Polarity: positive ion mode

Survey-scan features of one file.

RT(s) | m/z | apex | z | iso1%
475 | 894.558 | 3.8e3 | 1 | 48
475 | 867.540 | 2.1e4 | 1 | 43
475 | 865.527 | 4.2e3 | - | -
475 | 217.104 | 8.7e3 | - | -
475 | 865.516 | 4.8e3 | - | -
475 | 220.023 | 4.1e3 | - | -
476 | 140.996 | 1.6e4 | - | -
476 | 406.264 | 6.9e3 | - | -
476 | 184.986 | 1.7e4 | - | -
476 | 261.130 | 7.5e3 | - | -
476 | 354.284 | 7.2e3 | - | -
476 | 796.516 | 5.0e3 | - | -
476 | 472.362 | 7.0e3 | - | -
476 | 384.307 | 3.8e3 | - | -
477 | 145.954 | 4.9e3 | - | -
477 | 305.159 | 3.7e3 | - | -
477 | 428.333 | 8.4e3 | - | -
477 | 166.105 | 6.4e3 | - | -
477 | 186.981 | 6.3e3 | - | -
477 | 825.478 | 5.4e3 | - | -
477 | 247.167 | 4.3e3 | - | -
478 | 883.501 | 3.6e3 | - | -
478 | 476.347 | 3.6e3 | - | -
478 | 826.483 | 3.6e3 | - | -
479 | 494.763 | 1.6e4 | - | -
479 | 536.406 | 1.6e4 | - | -
479 | 473.300 | 1.6e4 | - | -
479 | 322.346 | 1.4e4 | 1 | 25
479 | 516.577 | 1.2e4 | - | -
479 | 340.355 | 5.1e3 | - | -
479 | 550.279 | 3.7e3 | - | -
479 | 554.298 | 4.0e3 | 1 | 29
479 | 604.428 | 3.9e3 | 1 | 49
479 | 559.387 | 3.6e3 | - | -
479 | 706.593 | 8.6e3 | - | -
479 | 558.387 | 5.8e3 | - | -
480 | 125.985 | 2.9e4 | - | -
480 | 284.295 | 2.3e4 | - | -
480 | 332.332 | 1.6e4 | - | -
480 | 310.311 | 1.1e4 | - | -
480 | 241.884 | 1.0e4 | - | -
480 | 393.215 | 9.2e3 | - | -
481 | 389.197 | 1.3e4 | 1 | 19
481 | 377.242 | 1.3e4 | 1 | 19
481 | 111.020 | 5.4e3 | - | -
481 | 387.195 | 3.7e3 | - | -
481 | 540.338 | 3.5e3 | - | -
481 | 230.141 | 3.5e3 | - | -
481 | 518.353 | 2.4e4 | 1 | 24
481 | 760.866 | 1.7e4 | 1 | 8
481 | 562.419 | 8.8e3 | 1 | 37
481 | 564.339 | 6.4e3 | - | -
481 | 802.534 | 6.2e3 | - | -
481 | 731.525 | 5.0e3 | - | -
481 | 706.587 | 8.7e3 | - | -
481 | 321.314 | 3.5e3 | - | -
481 | 89.507 | 3.5e3 | - | -
482 | 422.301 | 6.3e3 | 1 | 23
482 | 882.492 | 5.3e3 | - | -
482 | 796.590 | 4.9e3 | - | -
482 | 247.167 | 4.3e3 | - | -
482 | 466.534 | 4.1e3 | 1 | 33
482 | 744.588 | 1.1e4 | - | -
482 | 400.303 | 4.5e3 | - | -
482 | 538.423 | 2.6e4 | 1 | 26
482 | 540.533 | 2.3e4 | 1 | 37
483 | 560.405 | 1.5e4 | 1 | 36
483 | 445.334 | 4.7e3 | - | -
483 | 329.270 | 3.8e3 | - | -
484 | 229.139 | 9.5e3 | - | -
484 | 564.437 | 1.1e4 | 1 | 33
484 | 471.327 | 4.2e3 | - | -
485 | 665.463 | 7.0e3 | - | -
485 | 218.148 | 4.1e3 | - | -
485 | 550.422 | 8.5e3 | - | -
485 | 865.519 | 3.5e3 | - | -
485 | 538.341 | 1.2e4 | - | -
485 | 713.443 | 6.5e3 | 1 | 35
485 | 572.406 | 3.9e3 | - | -
486 | 395.221 | 3.1e4 | 1 | 20
486 | 393.219 | 6.0e3 | 1 | 22
486 | 718.560 | 5.1e3 | - | -
486 | 197.172 | 2.5e4 | - | -
487 | 166.102 | 5.0e3 | - | -
487 | 218.148 | 3.9e3 | - | -
487 | 546.390 | 1.4e4 | 1 | 27
488 | 718.572 | 4.4e3 | - | -
488 | 519.304 | 3.7e3 | - | -
488 | 339.182 | 1.6e4 | 1 | 21
488 | 848.537 | 9.6e3 | 1 | 27
488 | 586.419 | 8.4e3 | - | -
488 | 749.509 | 5.5e3 | - | -
488 | 743.550 | 4.3e3 | - | -
488 | 610.415 | 4.0e3 | - | -
488 | 898.549 | 4.0e3 | - | -
488 | 643.255 | 3.9e3 | - | -
488 | 837.663 | 3.8e3 | - | -
489 | 802.536 | 3.0e4 | - | -
489 | 794.584 | 2.9e4 | 1 | 26
489 | 798.538 | 2.8e4 | - | -
489 | 783.073 | 2.5e4 | 1 | 7
489 | 625.392 | 2.5e4 | 1 | 32
489 | 728.563 | 2.4e4 | - | -
489 | 380.209 | 2.3e4 | 1 | 20
489 | 740.546 | 2.2e4 | - | -
489 | 792.582 | 2.1e4 | - | -
489 | 413.266 | 2.0e4 | 1 | 24
489 | 816.579 | 2.0e4 | 1 | 34
489 | 854.563 | 1.9e4 | 1 | 42
489 | 666.479 | 1.8e4 | 1 | 42
489 | 856.575 | 1.5e4 | 1 | 32
489 | 835.658 | 1.4e4 | - | -
489 | 812.571 | 1.3e4 | - | -
489 | 790.558 | 1.2e4 | 1 | 39
489 | 339.288 | 1.2e4 | - | -
489 | 700.488 | 1.0e4 | - | -
489 | 780.831 | 9.1e3 | - | -
489 | 378.210 | 8.7e3 | 1 | 24
489 | 804.839 | 8.4e3 | - | -
489 | 568.372 | 7.7e3 | 1 | 41
489 | 783.212 | 7.0e3 | - | -
489 | 283.265 | 6.7e3 | - | -
489 | 630.444 | 6.0e3 | 1 | 54
489 | 858.591 | 5.9e3 | - | -
489 | 670.420 | 5.4e3 | 1 | 27
489 | 577.517 | 5.3e3 | 1 | 37
489 | 771.497 | 5.2e3 | - | -
489 | 549.380 | 5.0e3 | - | -
489 | 363.288 | 4.8e3 | - | -
489 | 465.240 | 4.5e3 | - | -
489 | 599.498 | 3.8e3 | 1 | 42
489 | 433.271 | 2.4e4 | 1 | 24
489 | 876.566 | 1.8e4 | 1 | 42
489 | 681.575 | 1.6e4 | 1 | 41
489 | 824.551 | 1.3e4 | - | -
489 | 836.608 | 1.1e4 | - | -
489 | 793.559 | 1.1e4 | - | -
489 | 744.591 | 1.0e4 | - | -
489 | 818.597 | 1.0e4 | 1 | 22
489 | 814.567 | 9.4e3 | 1 | 20
489 | 820.522 | 8.6e3 | 1 | 40
489 | 247.241 | 8.3e3 | 1 | 24
489 | 469.229 | 7.1e3 | 1 | 19
489 | 283.261 | 7.0e3 | - | -
489 | 803.517 | 6.9e3 | - | -
489 | 749.515 | 6.5e3 | 1 | 75
489 | 745.476 | 6.2e3 | - | -
489 | 846.528 | 5.8e3 | 1 | 31
489 | 764.545 | 5.7e3 | - | -
489 | 327.222 | 5.6e3 | - | -
489 | 572.401 | 5.2e3 | - | -
489 | 721.471 | 5.0e3 | - | -
489 | 349.183 | 4.9e3 | - | -
489 | 337.103 | 4.9e3 | - | -
489 | 860.614 | 4.5e3 | 1 | 41
489 | 549.376 | 4.1e3 | - | -
489 | 421.233 | 3.9e3 | - | -
489 | 874.547 | 3.6e3 | - | -
489 | 826.531 | 3.6e3 | - | -
489 | 651.565 | 1.0e4 | 1 | 42
489 | 872.531 | 8.5e3 | - | -
489 | 266.254 | 8.1e3 | - | -
489 | 563.232 | 4.2e3 | - | -
489 | 889.521 | 3.8e3 | - | -
490 | 305.156 | 4.8e3 | - | -
490 | 158.153 | 4.4e3 | - | -
490 | 218.151 | 4.0e3 | - | -
491 | 292.114 | 3.7e3 | - | -
491 | 719.626 | 6.0e3 | 1 | 61
491 | 220.026 | 5.4e3 | - | -
492 | 621.438 | 9.7e3 | - | -
492 | 236.070 | 7.4e3 | - | -
492 | 365.303 | 6.5e3 | - | -
492 | 248.055 | 4.3e3 | - | -
492 | 590.452 | 3.6e3 | - | -
492 | 733.553 | 3.8e3 | - | -
492 | 744.579 | 9.4e3 | - | -
492 | 140.997 | 8.6e3 | - | -
493 | 383.203 | 1.3e4 | - | -
493 | 247.167 | 4.4e3 | - | -
493 | 471.329 | 4.4e3 | - | -
493 | 718.560 | 4.7e3 | - | -
493 | 494.564 | 1.0e4 | 1 | 38
493 | 220.023 | 5.2e3 | - | -
493 | 280.098 | 4.6e3 | - | -
494 | 451.317 | 1.2e4 | 1 | 26
494 | 166.101 | 7.2e3 | - | -
494 | 770.608 | 4.8e3 | - | -
494 | 354.284 | 8.5e3 | 1 | 24
494 | 359.240 | 7.9e3 | - | -
495 | 570.355 | 1.1e4 | 1 | 39
495 | 165.091 | 9.2e3 | - | -
496 | 280.095 | 4.8e3 | - | -
496 | 744.590 | 7.7e3 | - | -
496 | 766.545 | 5.4e3 | - | -
497 | 428.340 | 6.4e3 | - | -
497 | 229.142 | 1.0e4 | - | -
497 | 230.141 | 3.9e3 | - | -
497 | 744.576 | 6.6e3 | - | -
497 | 319.298 | 7.6e3 | 1 | 24
